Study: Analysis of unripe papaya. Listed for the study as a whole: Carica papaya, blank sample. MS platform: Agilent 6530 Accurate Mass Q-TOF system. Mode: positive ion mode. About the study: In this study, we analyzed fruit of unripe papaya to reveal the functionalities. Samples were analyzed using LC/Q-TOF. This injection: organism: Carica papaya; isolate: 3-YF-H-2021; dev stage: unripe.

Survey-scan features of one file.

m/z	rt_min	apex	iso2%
117.091	31.43	1.3e3	-
270.171	31.43	1.2e3	-
270.167	31.46	1.4e3	-
405.297	31.47	1.2e3	-
425.288	31.48	1.7e3	-
460.323	31.50	3.9e3	-
420.317	31.50	1.7e3	-
277.212	31.51	1.8e3	-
465.280	31.52	1.3e3	-
453.322	31.53	1.8e3	-
149.022	31.54	1.4e3	-
399.248	31.55	2.5e3	-
151.034	31.55	1.4e3	-
359.367	31.56	1.4e3	-
107.072	31.58	1.3e3	-
261.239	31.58	2.6e3	-
427.310	31.58	1.4e3	-
172.097	31.63	2.0e3	-
270.170	31.68	1.6e3	-
284.329	31.69	1.6e3	-
298.269	31.69	1.5e3	-
528.405	31.70	1.2e3	-
270.168	31.71	1.4e3	-
295.225	31.72	2.2e3	-
420.315	31.72	2.2e3	-
279.157	31.72	1.7e3	-
313.236	31.72	1.5e3	-
284.328	31.73	1.6e3	-
453.322	31.73	1.4e3	-
277.178	31.76	1.2e3	-
450.359	31.76	1.2e3	-
293.174	31.78	1.9e3	-
172.095	31.78	1.4e3	-
230.246	31.78	1.3e3	-
130.050	31.79	1.3e3	-
449.326	31.79	1.3e3	-
450.352	31.80	1.4e3	-
240.131	31.80	1.3e3	-
313.236	31.81	1.6e3	-
344.277	31.83	1.8e3	-
59.056	31.83	1.6e3	-
279.156	31.85	1.8e3	-
425.288	31.87	2.3e3	-
481.254	31.88	2.6e3	-
461.328	31.89	2.2e3	-
298.269	31.89	1.3e3	-
59.057	31.91	1.5e3	-
270.170	31.92	1.4e3	-
228.194	31.92	2.3e3	-
130.052	31.92	1.4e3	-
365.134	31.94	2.4e3	-
313.236	31.94	1.2e3	-
279.157	31.95	1.7e3	-
330.263	31.97	2.3e3	-
185.116	31.97	1.7e3	-
290.230	31.99	1.4e3	-
149.023	32.00	1.6e3	-
129.055	32.00	1.4e3	-
261.108	32.02	3.1e3	-
130.050	32.02	1.4e3	-
290.231	32.02	1.3e3	-
353.209	32.03	2.6e3	-
172.097	32.04	1.7e3	-
270.168	32.04	1.3e3	-
427.065	32.07	1.6e3	-
421.153	32.07	1.6e3	-
411.091	32.08	1.7e3	-
261.239	32.08	1.2e3	-
207.031	32.09	1.8e3	-
391.108	32.09	3.1e3	-
381.106	32.09	1.6e3	-
281.049	32.10	2.3e3	-
230.245	32.10	1.4e3	-
422.149	32.10	1.2e3	-
112.085	32.10	1.2e3	-
365.133	32.10	3.5e3	-
149.041	32.11	2.7e3	-
167.054	32.11	2.7e3	-
420.151	32.11	3.8e3	-
355.068	32.11	2.0e3	-
401.205	32.11	1.9e3	-
361.182	32.12	1.5e3	-
375.194	32.12	1.7e3	-
284.329	32.14	1.3e3	-
361.188	32.14	1.3e3	-
465.279	32.16	1.3e3	-
240.131	32.16	1.3e3	-
405.297	32.16	1.2e3	-
273.182	32.17	1.4e3	-
441.295	32.18	1.9e3	-
118.086	32.18	1.2e3	-
512.412	32.19	1.2e3	-
59.056	32.19	1.7e3	-
149.025	32.22	1.7e3	-
193.144	32.22	1.2e3	-
228.196	32.22	2.4e3	-
158.151	32.24	1.2e3	-
529.385	32.25	1.2e3	-
441.302	32.26	1.3e3	-
114.090	32.27	1.9e3	-
